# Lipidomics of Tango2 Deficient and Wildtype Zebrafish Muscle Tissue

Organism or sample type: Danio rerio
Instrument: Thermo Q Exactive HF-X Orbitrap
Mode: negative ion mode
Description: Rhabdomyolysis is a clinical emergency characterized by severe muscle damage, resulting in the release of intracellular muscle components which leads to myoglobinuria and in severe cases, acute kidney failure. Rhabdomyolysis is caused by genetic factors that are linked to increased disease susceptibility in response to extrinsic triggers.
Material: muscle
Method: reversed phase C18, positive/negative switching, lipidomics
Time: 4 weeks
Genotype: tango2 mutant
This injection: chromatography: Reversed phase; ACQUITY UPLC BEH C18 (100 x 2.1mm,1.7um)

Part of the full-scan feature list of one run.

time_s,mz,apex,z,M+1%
755,612.041,1.9e5,-,-
755,315.007,1.8e5,-,-
755,363.006,1.7e5,-,-
756,802.637,2.1e6,1,51
756,688.604,2.0e6,1,40
756,715.624,8.9e5,1,65
756,948.681,8.0e5,-,-
756,777.492,5.8e5,-,-
756,471.025,3.0e5,-,-
756,373.010,2.5e5,-,-
756,537.794,2.2e5,-,-
756,300.991,2.2e5,-,-
757,940.705,2.2e6,1,57
757,921.703,2.2e6,1,45
757,878.643,7.0e5,-,-
757,879.646,6.4e5,-,-
757,758.607,5.5e5,-,-
757,301.670,2.8e5,-,-
757,204.990,2.3e5,-,-
757,1666.966,2.0e5,-,-
757,332.113,1.9e5,-,-
759,972.743,1.3e6,1,47
759,880.684,9.1e5,1,71
759,907.626,9.0e5,-,-
759,863.509,8.7e5,-,-
759,644.601,7.1e5,-,-
759,794.074,3.6e5,-,-
759,1566.970,3.5e5,-,-
759,266.152,3.3e5,-,-
759,784.621,2.6e5,-,-
759,1466.976,2.6e5,-,-
759,399.007,2.1e5,-,-
759,290.987,1.8e5,-,-
760,932.689,1.4e6,1,58
760,787.672,1.3e6,-,-
760,218.891,1.2e6,-,-
760,875.680,7.7e5,-,-
760,966.720,5.4e5,1,52
760,903.703,5.0e5,-,-
760,432.124,3.0e5,-,-
760,816.690,2.9e5,-,-
760,235.926,2.7e5,-,-
760,999.691,2.7e5,-,-
760,910.144,2.5e5,-,-
760,368.998,2.2e5,-,-
760,455.014,2.2e5,-,-
761,842.713,1.3e6,1,47
761,731.730,8.6e5,1,63
761,654.606,7.7e5,-,-
761,650.611,7.1e5,1,46
761,608.601,5.1e5,-,-
761,787.539,4.3e5,-,-
761,434.026,2.4e5,-,-
761,240.990,2.1e5,-,-
763,771.482,2.2e6,1,56
763,709.612,1.2e6,-,-
763,875.597,1.0e6,1,62
763,708.653,1.0e6,1,71
763,761.740,9.6e5,1,52
763,878.685,8.6e5,1,36
763,390.375,7.9e5,-,-
763,797.659,4.1e5,-,-
763,760.611,3.4e5,-,-
763,473.005,2.2e5,-,-
764,927.683,1.6e6,-,-
764,973.670,7.4e5,1,68
764,1046.628,7.1e5,-,-
764,672.632,6.7e5,-,-
764,806.597,5.1e5,-,-
764,915.570,4.8e5,-,-
764,861.056,3.5e5,-,-
764,496.104,2.9e5,-,-
764,861.604,2.8e5,-,-
764,248.973,1.9e5,-,-
764,316.984,1.5e5,-,-
765,817.804,7.3e5,-,-
765,718.641,5.1e5,-,-
765,1075.078,3.6e5,-,-
765,521.531,3.6e5,-,-
765,228.990,2.3e5,-,-
765,232.985,2.3e5,-,-
765,203.941,2.3e5,-,-
765,308.997,1.6e5,-,-
767,882.706,1.2e6,1,49
767,836.703,1.2e6,1,66
767,779.642,7.2e5,-,-
767,364.360,5.8e5,-,-
767,492.110,4.3e5,-,-
767,802.565,4.0e5,-,-
767,753.544,2.8e5,-,-
767,638.611,2.6e5,-,-
767,858.533,2.4e5,-,-
767,839.567,2.3e5,-,-
768,692.659,1.2e6,-,-
768,494.107,6.1e5,-,-
768,728.637,4.5e5,-,-
768,866.713,3.5e5,-,-
768,397.227,2.2e5,-,-
768,390.871,2.1e5,-,-
768,383.014,1.8e5,-,-
